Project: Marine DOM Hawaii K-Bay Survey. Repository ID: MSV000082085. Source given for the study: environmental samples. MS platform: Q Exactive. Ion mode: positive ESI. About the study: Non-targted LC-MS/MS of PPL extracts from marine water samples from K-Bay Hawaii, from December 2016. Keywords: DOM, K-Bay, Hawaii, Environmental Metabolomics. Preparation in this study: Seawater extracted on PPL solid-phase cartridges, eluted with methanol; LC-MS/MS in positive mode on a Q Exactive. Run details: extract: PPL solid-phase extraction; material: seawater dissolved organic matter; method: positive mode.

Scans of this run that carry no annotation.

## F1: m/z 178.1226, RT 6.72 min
TOP (over 60%)	178.123
HIGH (25 to 60%)	119.049
MID (5 to 25%)	91.054 / 105.033
LOW (up to 5%)	120.052 / 133.101 / 88.022 / 161.096 / 92.058 / 119.085 / 128.951 / 105.070

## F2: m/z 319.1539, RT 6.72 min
TOP (over 60%)	319.153
MID (5 to 25%)	301.143 / 273.149 / 157.101 / 171.117 / 255.137 / 283.133 / 301.179 / 159.117 / 283.167 / 185.133 / 245.154 / 255.176 / 153.139 / 133.101 / 161.096 / 302.178 / 267.883 / 185.096 / 107.086 / 273.181 / 301.109 / 95.085 / 259.132 / 274.153 / 147.117 / 175.111 / 203.107 / 93.070 / 145.101 / 131.086 / 227.142 / 241.123 / 302.141 / 159.080 / 213.164

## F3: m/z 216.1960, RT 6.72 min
TOP (over 60%)	163.148
HIGH (25 to 60%)	83.086 / 181.159 / 97.101 / 107.086 / 81.070 / 121.101 / 95.085
MID (5 to 25%)	111.081 / 198.185 / 97.065 / 125.096 / 93.070 / 164.152 / 216.196 / 109.101 / 157.026 / 123.117 / 135.117 / 80.948 / 171.117 / 182.162 / 84.089 / 139.112 / 114.091
LOW (up to 5%)	111.117 / 83.049 / 128.107 / 143.086 / 157.101 / 85.065 / 115.075 / 131.086 / 189.091 / 79.054 / 129.091

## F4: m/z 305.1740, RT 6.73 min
TOP (over 60%)	305.174
HIGH (25 to 60%)	287.164 / 259.169 / 159.117
MID (5 to 25%)	241.159 / 133.101 / 145.101 / 245.154 / 269.154 / 95.085 / 97.065 / 201.127 / 241.123 / 107.085 / 199.148 / 171.117 / 185.134 / 157.101 / 173.132 / 173.096 / 288.162 / 199.112 / 83.049 / 79.054 / 287.132 / 131.085 / 105.069 / 93.070 / 81.070 / 189.127 / 259.134 / 119.085 / 135.080 / 121.101 / 287.196 / 227.143

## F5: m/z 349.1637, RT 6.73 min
TOP (over 60%)	349.163
HIGH (25 to 60%)	331.154 / 285.148
MID (5 to 25%)	303.158 / 333.170 / 257.153 / 331.191 / 105.070 / 159.117 / 107.086 / 119.086 / 143.118 / 145.101 / 131.085 / 287.164 / 285.183 / 243.137 / 332.189 / 211.111 / 313.175 / 275.128 / 161.096 / 197.132 / 121.101 / 123.081 / 81.070 / 159.081 / 333.133 / 199.111 / 313.144 / 203.106 / 229.123 / 173.133 / 201.128 / 93.070 / 109.065

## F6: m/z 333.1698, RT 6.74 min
TOP (over 60%)	333.168
HIGH (25 to 60%)	315.158 / 269.153
MID (5 to 25%)	287.164 / 133.101 / 159.117 / 315.196 / 143.086 / 107.086 / 316.155 / 241.158 / 209.134 / 315.125 / 175.112 / 199.111 / 187.113 / 119.085 / 213.128 / 171.117 / 145.101 / 231.138 / 157.102 / 109.101 / 105.070 / 173.132 / 229.123 / 273.148 / 95.086 / 297.148 / 93.070 / 161.096 / 147.081 / 169.102 / 205.085 / 249.134 / 159.081

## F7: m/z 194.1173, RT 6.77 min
TOP (over 60%)	194.118
HIGH (25 to 60%)	135.044
MID (5 to 25%)	136.047
LOW (up to 5%)	107.049 / 121.101 / 137.096 / 177.128 / 135.117 / 93.070 / 107.086 / 149.096 / 139.039 / 163.039 / 149.059 / 170.973 / 105.070 / 111.044 / 109.959 / 119.085 / 131.086

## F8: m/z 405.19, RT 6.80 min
TOP (over 60%)	405.190
MID (5 to 25%)	387.181 / 371.186 / 93.070 / 371.146 / 343.189 / 325.179 / 105.070 / 359.186 / 135.080 / 157.102 / 133.101 / 203.106 / 161.096 / 229.122 / 107.086 / 95.049 / 388.179 / 299.164 / 389.200 / 83.049 / 143.085 / 369.167 / 95.086 / 163.075 / 267.138 / 341.174 / 187.111 / 329.172 / 145.102 / 97.065 / 389.156 / 370.168 / 123.081 / 137.096 / 360.182

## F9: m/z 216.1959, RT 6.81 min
TOP (over 60%)	163.148
HIGH (25 to 60%)	83.086 / 181.159 / 97.101 / 81.070 / 107.086 / 121.101
MID (5 to 25%)	198.185 / 95.086 / 97.065 / 111.080 / 164.152 / 125.096 / 93.070 / 135.117 / 216.196 / 109.101 / 182.162 / 123.117 / 100.076 / 114.091 / 139.112 / 85.065 / 79.054 / 128.107
LOW (up to 5%)	115.075 / 85.101 / 86.060 / 84.089 / 98.104 / 83.049 / 122.105 / 199.189 / 111.117 / 108.089 / 199.169

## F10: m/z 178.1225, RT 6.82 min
TOP (over 60%)	178.123
HIGH (25 to 60%)	119.049
MID (5 to 25%)	91.054
LOW (up to 5%)	120.052 / 133.101 / 161.096 / 88.022 / 119.086 / 105.070 / 128.950 / 92.058

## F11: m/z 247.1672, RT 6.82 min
TOP (over 60%)	124.087
MID (5 to 25%)	218.154 / 125.090
LOW (up to 5%)	247.168 / 148.087 / 162.091 / 206.154 / 105.070 / 159.116 / 81.070 / 157.101 / 219.137 / 133.101 / 187.112 / 83.049 / 229.122 / 201.127 / 147.117 / 91.054 / 183.118 / 189.113 / 165.113 / 123.117 / 192.102

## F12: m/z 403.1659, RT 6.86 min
TOP (over 60%)	403.170
MID (5 to 25%)	385.202 / 224.164 / 157.101 / 171.117 / 161.097 / 133.101 / 119.086 / 107.085 / 95.049 / 191.107 / 95.086 / 159.117 / 123.080 / 341.136 / 131.085 / 341.175 / 339.157 / 93.070 / 125.096 / 229.122 / 121.101 / 328.119 / 121.065 / 155.086 / 105.070 / 165.091 / 269.152 / 109.065 / 145.065 / 173.096 / 91.054 / 339.196 / 367.152 / 83.050 / 163.113

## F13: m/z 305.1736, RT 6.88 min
TOP (over 60%)	305.173
HIGH (25 to 60%)	287.163 / 259.133
MID (5 to 25%)	107.086 / 121.101 / 95.085 / 171.117 / 259.169 / 287.130 / 245.154 / 149.133 / 187.112 / 157.101 / 159.117 / 161.096 / 199.112 / 133.102 / 185.097 / 173.096 / 145.101 / 119.086 / 201.127 / 123.081 / 199.147 / 109.065 / 175.112 / 143.085 / 189.091 / 111.081 / 93.070 / 189.127 / 227.144 / 207.081 / 241.122 / 287.196 / 213.164

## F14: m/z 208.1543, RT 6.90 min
TOP (over 60%)	84.960
HIGH (25 to 60%)	143.997
MID (5 to 25%)	117.055 / 102.970 / 125.986 / 149.060 / 120.981
LOW (up to 5%)	150.066 / 103.039 / 162.007 / 135.065 / 118.058 / 191.128 / 184.969 / 85.963 / 107.086 / 149.096 / 121.101 / 167.013 / 145.000 / 109.065 / 149.133

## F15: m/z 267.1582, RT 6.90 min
TOP (over 60%)	267.158
HIGH (25 to 60%)	249.148 / 189.127 / 121.102 / 107.086 / 145.101
MID (5 to 25%)	193.086 / 165.091 / 119.086 / 203.143 / 123.080 / 151.075 / 161.096 / 211.096 / 133.101 / 90.977 / 81.070 / 251.127 / 163.112 / 83.049 / 131.085 / 161.132 / 95.085 / 97.065 / 231.139 / 250.153 / 147.081 / 221.117 / 109.065 / 221.154 / 207.138 / 111.080 / 109.102 / 147.116 / 125.096 / 163.074

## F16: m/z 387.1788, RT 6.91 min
TOP (over 60%)	387.179
MID (5 to 25%)	347.147 / 369.167 / 171.116 / 133.101 / 131.085 / 207.137 / 149.096 / 121.101 / 347.185 / 109.101 / 334.176 / 147.117 / 195.118 / 93.070 / 289.143 / 123.081 / 145.101 / 157.101
LOW (up to 5%)	179.107 / 173.097 / 125.096 / 181.123 / 295.170 / 309.145 / 187.111 / 167.071 / 317.171 / 165.091 / 119.085 / 323.165 / 169.100 / 181.101 / 91.054 / 125.059 / 89.060

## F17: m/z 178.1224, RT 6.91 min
TOP (over 60%)	178.123
HIGH (25 to 60%)	119.049
MID (5 to 25%)	91.054
LOW (up to 5%)	120.053 / 133.101 / 105.070 / 92.058 / 128.951 / 88.022 / 133.065 / 119.086 / 161.096

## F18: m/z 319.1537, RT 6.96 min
TOP (over 60%)	319.153
HIGH (25 to 60%)	255.138 / 301.142
MID (5 to 25%)	273.149 / 301.179 / 157.102 / 145.101 / 213.127 / 81.070 / 109.101 / 119.086 / 93.070 / 121.102 / 209.133 / 191.143 / 109.065 / 199.111 / 283.132 / 95.085 / 107.086 / 159.117 / 171.117 / 173.133 / 105.070 / 227.143 / 201.128 / 274.152 / 135.081 / 302.180 / 131.085 / 91.054 / 215.143 / 97.065 / 259.132 / 217.160 / 175.112

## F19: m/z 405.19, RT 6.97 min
TOP (over 60%)	405.188
MID (5 to 25%)	387.179 / 341.175 / 107.085 / 371.187 / 325.179 / 157.101 / 324.194 / 299.165 / 371.147 / 359.185 / 143.085 / 83.050 / 369.169 / 353.174 / 281.152 / 109.065 / 121.102 / 369.209 / 171.116 / 163.076 / 283.169 / 159.116 / 119.086 / 211.113 / 95.049 / 123.081 / 257.117 / 145.101 / 185.096 / 131.087 / 159.081 / 344.224 / 209.132 / 147.081 / 181.101

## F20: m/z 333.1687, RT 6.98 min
TOP (over 60%)	333.167
MID (5 to 25%)	287.163 / 315.159 / 269.154 / 171.117 / 241.159 / 243.174 / 316.160 / 315.194 / 95.086 / 159.116 / 121.101 / 107.086 / 225.163 / 123.080 / 119.086 / 203.106 / 97.065 / 145.101 / 227.143 / 157.101 / 133.101 / 297.148 / 185.096 / 105.070 / 259.169 / 109.065 / 149.096 / 289.157 / 173.133 / 299.163 / 293.135 / 173.096 / 109.102 / 213.127
LOW (up to 5%)	288.164

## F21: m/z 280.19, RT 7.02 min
TOP (over 60%)	280.187
MID (5 to 25%)	151.076 / 119.086 / 203.107 / 235.133 / 234.959 / 263.165 / 175.112 / 193.087 / 147.117 / 217.123 / 189.127 / 123.081
LOW (up to 5%)	221.117 / 245.153 / 81.070 / 107.086 / 179.107 / 121.101 / 105.070 / 157.101 / 135.080 / 175.075 / 171.116 / 159.117 / 95.049 / 231.138 / 203.143 / 133.101 / 109.065 / 133.065 / 205.122 / 147.081 / 109.101 / 82.945 / 163.112

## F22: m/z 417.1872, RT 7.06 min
TOP (over 60%)	417.187
MID (5 to 25%)	336.193 / 107.086 / 133.101 / 399.177 / 395.023 / 109.065 / 399.221 / 95.086 / 377.195 / 121.102 / 125.060 / 123.080 / 232.093 / 81.070 / 143.085 / 163.075 / 134.146 / 339.158 / 102.995 / 93.070 / 205.123 / 85.065 / 139.075 / 345.910
LOW (up to 5%)	97.065 / 77.096

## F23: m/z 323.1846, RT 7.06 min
TOP (over 60%)	323.182
HIGH (25 to 60%)	209.081
MID (5 to 25%)	305.175 / 247.133 / 265.143 / 159.117 / 249.113 / 307.154 / 287.164 / 259.170 / 119.086 / 145.101 / 207.102 / 305.140 / 306.176 / 191.070 / 173.133 / 107.086 / 153.139 / 229.122 / 185.132 / 105.070 / 83.050 / 161.096 / 173.097 / 231.138 / 287.129 / 121.101 / 163.076 / 289.145 / 135.080 / 259.087 / 243.139 / 157.101 / 241.160 / 123.081

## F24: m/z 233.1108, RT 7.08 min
TOP (over 60%)	233.111 / 151.033
MID (5 to 25%)	159.117 / 152.036 / 187.148
LOW (up to 5%)	83.086 / 193.131 / 145.101 / 173.132 / 173.096 / 84.960 / 210.951 / 88.022

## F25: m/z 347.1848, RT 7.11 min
TOP (over 60%)	347.184
HIGH (25 to 60%)	329.175
MID (5 to 25%)	283.168 / 287.164 / 161.096 / 107.086 / 95.049 / 255.138 / 331.153 / 105.070 / 311.165 / 175.111 / 285.149 / 287.128 / 157.101 / 330.174 / 301.178 / 121.101 / 145.101 / 95.086 / 189.091 / 159.081 / 80.948 / 181.101 / 81.070 / 330.137 / 329.139 / 121.065 / 223.149 / 183.116 / 93.070 / 229.121 / 241.158 / 169.102 / 123.080 / 159.117

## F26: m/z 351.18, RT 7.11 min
TOP (over 60%)	101.060 / 351.178
HIGH (25 to 60%)	287.164 / 335.148 / 109.101
MID (5 to 25%)	171.117 / 333.168 / 317.176 / 289.180 / 334.172 / 107.086 / 119.085 / 81.070 / 109.065 / 305.175 / 245.154 / 145.101 / 289.143 / 317.139 / 335.185 / 203.106 / 315.159 / 243.138 / 201.129 / 333.203 / 259.170 / 157.102 / 90.977 / 271.169 / 121.101 / 102.063 / 135.080 / 291.157 / 271.133 / 269.153 / 95.086

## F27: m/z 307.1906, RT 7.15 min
TOP (over 60%)	151.076
HIGH (25 to 60%)	307.189 / 207.138 / 189.127 / 289.180
MID (5 to 25%)	119.086 / 123.081 / 145.102 / 109.065 / 291.159 / 121.102 / 249.149 / 95.085 / 159.117 / 149.096 / 261.185 / 289.145 / 233.118 / 133.102 / 185.132 / 261.149 / 187.112 / 271.168 / 147.117 / 173.133 / 109.102 / 137.096 / 111.080 / 175.111 / 127.076
LOW (up to 5%)	208.142 / 201.164 / 93.070 / 131.086 / 152.078 / 161.096

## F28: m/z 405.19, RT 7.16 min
TOP (over 60%)	405.187
MID (5 to 25%)	369.169 / 159.081 / 133.101 / 387.220 / 121.101 / 341.175 / 107.086 / 307.167 / 119.085 / 343.191 / 295.170 / 371.184 / 361.162 / 359.185 / 387.177 / 327.161 / 191.108 / 171.117 / 255.139 / 135.080 / 109.065 / 325.181 / 323.164 / 243.139 / 215.108 / 157.102 / 121.066 / 189.092 / 279.173 / 267.138 / 125.096 / 147.117 / 111.080 / 370.210 / 281.153

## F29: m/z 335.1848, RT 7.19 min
TOP (over 60%)	335.184
HIGH (25 to 60%)	317.174
MID (5 to 25%)	319.154 / 119.086 / 145.101 / 271.169 / 289.180 / 105.070 / 317.141 / 257.155 / 299.165 / 95.085 / 121.101 / 273.148 / 95.049 / 185.132 / 301.143 / 243.175 / 93.070 / 289.146 / 83.049 / 243.138 / 187.112 / 151.112 / 109.065 / 173.095 / 107.085 / 229.158 / 185.096 / 171.117 / 133.101 / 131.086 / 259.134 / 318.172 / 255.137 / 157.101

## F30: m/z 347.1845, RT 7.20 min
TOP (over 60%)	347.184
HIGH (25 to 60%)	329.174
MID (5 to 25%)	283.170 / 301.179 / 329.140 / 107.085 / 311.163 / 330.175 / 227.142 / 95.086 / 137.097 / 121.102 / 159.117 / 215.144 / 237.129 / 109.102 / 80.948 / 285.149 / 171.117 / 301.145
LOW (up to 5%)	201.128 / 302.178 / 173.096 / 195.118 / 119.086 / 105.070 / 145.101 / 157.101 / 147.117 / 314.705 / 159.081 / 161.097 / 245.116 / 155.087 / 217.089 / 93.070

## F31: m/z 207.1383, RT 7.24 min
TOP (over 60%)	84.960
HIGH (25 to 60%)	143.997
MID (5 to 25%)	125.986 / 102.970 / 120.981
LOW (up to 5%)	149.060 / 162.007 / 165.114 / 167.013 / 152.071 / 184.969 / 207.139

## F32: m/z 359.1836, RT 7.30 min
TOP (over 60%)	359.184
MID (5 to 25%)	319.152 / 149.096 / 313.178 / 173.097 / 119.086 / 197.132 / 109.065 / 341.175 / 209.132 / 245.858 / 111.044
LOW (up to 5%)	121.101 / 319.116 / 313.144 / 185.134 / 151.075 / 93.070 / 225.129 / 105.070 / 185.234 / 201.838 / 267.140 / 137.096 / 141.968

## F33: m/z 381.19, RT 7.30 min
TOP (over 60%)	347.186 / 301.179 / 347.150 / 365.197 / 365.158 / 345.169
HIGH (25 to 60%)	131.086 / 123.080 / 121.101 / 95.049 / 107.085 / 317.176 / 381.185 / 133.101 / 319.188 / 329.175 / 346.172 / 185.133 / 101.060 / 95.085 / 105.070 / 199.112 / 147.117 / 301.144 / 149.096 / 341.173 / 203.105 / 145.101 / 161.096 / 109.065 / 241.123
MID (5 to 25%)	311.163 / 363.176 / 337.168 / 305.139 / 287.163

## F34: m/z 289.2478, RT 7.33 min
TOP (over 60%)	226.180
HIGH (25 to 60%)	90.977
MID (5 to 25%)	227.183 / 267.058 / 180.175 / 220.934 / 228.232 / 163.148
LOW (up to 5%)	244.191 / 124.087 / 166.097 / 121.101 / 265.042 / 107.086 / 243.138 / 131.086 / 271.169 / 181.159 / 171.117 / 81.070 / 157.101 / 95.086 / 119.086 / 225.129 / 198.186 / 243.174 / 166.867 / 163.018 / 173.133 / 97.101 / 88.076 / 93.070 / 105.071 / 181.178 / 271.134 / 133.101

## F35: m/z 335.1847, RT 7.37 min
TOP (over 60%)	335.184
HIGH (25 to 60%)	317.175 / 271.170 / 95.086
MID (5 to 25%)	107.086 / 299.164 / 289.178 / 159.118 / 317.142 / 145.102 / 215.143 / 121.101 / 319.155 / 273.185 / 109.065 / 119.086 / 301.144 / 229.122 / 105.070 / 257.154 / 173.133 / 175.112 / 93.070 / 243.139 / 189.126 / 318.176 / 149.097 / 171.117 / 201.092 / 121.065 / 157.102 / 219.139 / 187.147 / 111.081 / 187.112 / 319.190

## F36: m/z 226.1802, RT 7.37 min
TOP (over 60%)	226.180 / 180.175
HIGH (25 to 60%)	163.148 / 81.070
MID (5 to 25%)	83.086 / 95.086 / 90.977 / 107.086 / 121.101 / 97.101 / 181.178 / 181.159 / 93.070 / 198.185 / 208.170 / 173.133 / 111.081 / 124.112 / 97.065 / 109.101 / 138.128 / 100.076 / 135.117 / 162.008 / 114.091 / 79.055
LOW (up to 5%)	84.960 / 164.152 / 110.097 / 131.086 / 96.081 / 123.117 / 125.096 / 190.159 / 86.060 / 85.065

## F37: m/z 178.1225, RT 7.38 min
TOP (over 60%)	178.123
HIGH (25 to 60%)	119.049
MID (5 to 25%)	91.054 / 120.052
LOW (up to 5%)	133.102 / 161.097 / 92.058 / 88.022 / 119.086

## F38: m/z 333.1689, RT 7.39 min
TOP (over 60%)	333.168
HIGH (25 to 60%)	315.158
MID (5 to 25%)	107.086 / 171.117 / 287.164 / 315.195 / 145.101 / 269.154 / 121.101 / 131.085 / 227.142 / 119.085 / 157.101 / 241.159 / 287.199 / 95.085 / 91.054 / 269.191 / 109.101 / 179.106 / 297.149 / 199.147 / 195.118 / 183.117 / 105.070 / 213.128 / 316.162 / 191.105 / 161.096 / 169.102 / 255.138 / 93.070 / 115.075 / 137.095 / 173.096 / 299.160

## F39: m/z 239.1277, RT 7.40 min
TOP (over 60%)	105.034 / 163.075
MID (5 to 25%)	239.127 / 179.107 / 133.101 / 193.122 / 121.101 / 95.049 / 107.085 / 83.086 / 123.080 / 109.101 / 89.060 / 106.037 / 81.070 / 181.087 / 95.086 / 221.116
LOW (up to 5%)	157.170 / 100.112 / 197.117 / 164.079 / 165.127 / 153.091 / 84.960 / 151.111 / 125.059 / 168.212 / 141.861 / 79.054

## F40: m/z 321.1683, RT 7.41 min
TOP (over 60%)	321.167
HIGH (25 to 60%)	257.154 / 303.158
MID (5 to 25%)	133.101 / 171.117 / 95.086 / 159.118 / 303.192 / 275.163 / 215.143 / 305.173 / 121.101 / 107.085 / 147.117 / 285.148 / 287.164 / 105.070 / 197.132 / 229.159 / 285.182 / 183.117 / 203.143 / 173.132 / 173.095 / 109.101 / 259.132 / 233.154 / 119.085 / 145.101 / 161.097 / 185.133 / 229.121 / 217.124 / 137.059 / 243.138 / 191.104
